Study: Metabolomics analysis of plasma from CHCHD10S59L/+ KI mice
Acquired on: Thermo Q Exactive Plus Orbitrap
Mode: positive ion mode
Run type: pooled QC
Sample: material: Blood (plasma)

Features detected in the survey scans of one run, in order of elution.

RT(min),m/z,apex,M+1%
1.43,238.064,8.3e5,-
1.43,237.170,4.4e5,-
1.43,338.245,3.9e5,-
1.43,255.207,3.5e5,-
1.43,184.986,7.9e5,-
1.43,337.213,7.4e5,-
1.43,138.092,4.8e5,-
1.43,147.052,4.4e5,-
1.43,186.113,1.3e6,-
1.43,247.108,1.2e6,-
1.43,363.206,1.1e6,20
1.43,532.332,7.9e5,47
1.43,213.095,7.3e5,-
1.43,365.243,7.2e5,-
1.43,223.989,5.8e5,-
1.43,155.126,4.0e5,-
1.43,174.149,3.7e5,-
1.43,133.069,3.4e5,-
1.44,126.100,1.7e6,-
1.44,379.222,4.2e5,-
1.44,813.526,4.1e5,-
1.44,761.522,3.9e5,-
1.44,120.102,3.7e5,-
1.44,168.110,5.8e5,-
1.44,195.123,3.3e5,-
1.45,168.102,1.2e6,-
1.45,125.060,5.7e5,-
1.45,114.067,3.4e5,-
1.45,158.154,5.2e5,-
1.45,104.046,3.4e5,-
1.46,81.071,2.5e6,11
1.46,775.306,4.5e5,-
1.47,147.085,5.4e5,-
1.47,759.517,2.1e6,-
1.47,233.186,9.1e5,-
1.47,252.079,4.7e5,-
1.47,206.082,4.4e5,-
1.47,374.200,3.4e5,-
1.47,131.050,1.3e6,-
1.47,614.184,1.1e6,38
1.47,86.097,4.3e5,-
1.48,803.302,1.4e6,48
1.48,409.190,1.1e6,28
1.49,454.366,8.2e5,35
1.49,760.520,1.1e6,-
1.49,74.061,8.2e5,-
1.50,204.058,3.3e5,-
1.50,205.042,2.5e6,15
1.50,795.239,1.6e6,47
1.50,254.059,4.9e5,-
1.51,174.113,1.7e6,-
1.51,177.047,1.1e6,-
1.51,265.165,7.0e5,-
1.51,233.093,5.3e5,-
1.51,162.055,4.6e5,-
1.52,194.082,2.2e6,10
1.52,214.181,4.0e5,-
1.52,208.097,9.4e5,-
1.52,76.040,7.8e5,-
1.52,288.197,4.0e5,-
1.53,237.088,4.0e5,-
1.53,348.235,1.2e6,-
1.53,363.227,1.1e6,23
1.53,305.223,7.3e5,-
1.53,340.269,7.2e5,-
1.53,297.145,3.4e5,-
1.54,209.093,4.6e5,-
1.54,343.251,4.4e5,-
1.54,398.339,3.7e5,-
1.54,325.097,3.5e5,-
1.54,578.337,3.4e5,-
1.54,69.070,3.3e5,-
1.54,162.092,3.3e5,-
1.55,121.029,2.3e6,9
1.55,120.081,1.6e6,-
1.55,166.087,1.1e6,-
1.55,196.061,5.4e5,-
1.55,223.155,3.5e5,-
1.55,301.213,1.9e6,18
1.55,142.087,7.8e5,-
1.55,243.171,4.5e5,-
1.55,207.123,3.8e5,-
1.55,347.125,4.5e5,-
1.55,325.406,3.4e5,-
1.56,246.134,8.7e5,-
1.56,745.500,6.9e5,-
1.56,255.176,5.8e5,-
1.56,192.048,4.9e5,-
1.56,379.215,1.2e6,27
1.56,383.303,9.6e5,22
1.56,128.951,8.2e5,-
1.56,195.077,7.3e5,-
1.56,200.128,5.8e5,-
1.57,209.075,4.7e5,-
1.57,172.097,8.1e5,-
1.57,470.303,7.7e5,24
1.57,154.991,5.8e5,-
1.57,238.144,4.0e5,-
1.57,275.010,4.0e5,-
1.57,634.454,3.8e5,-
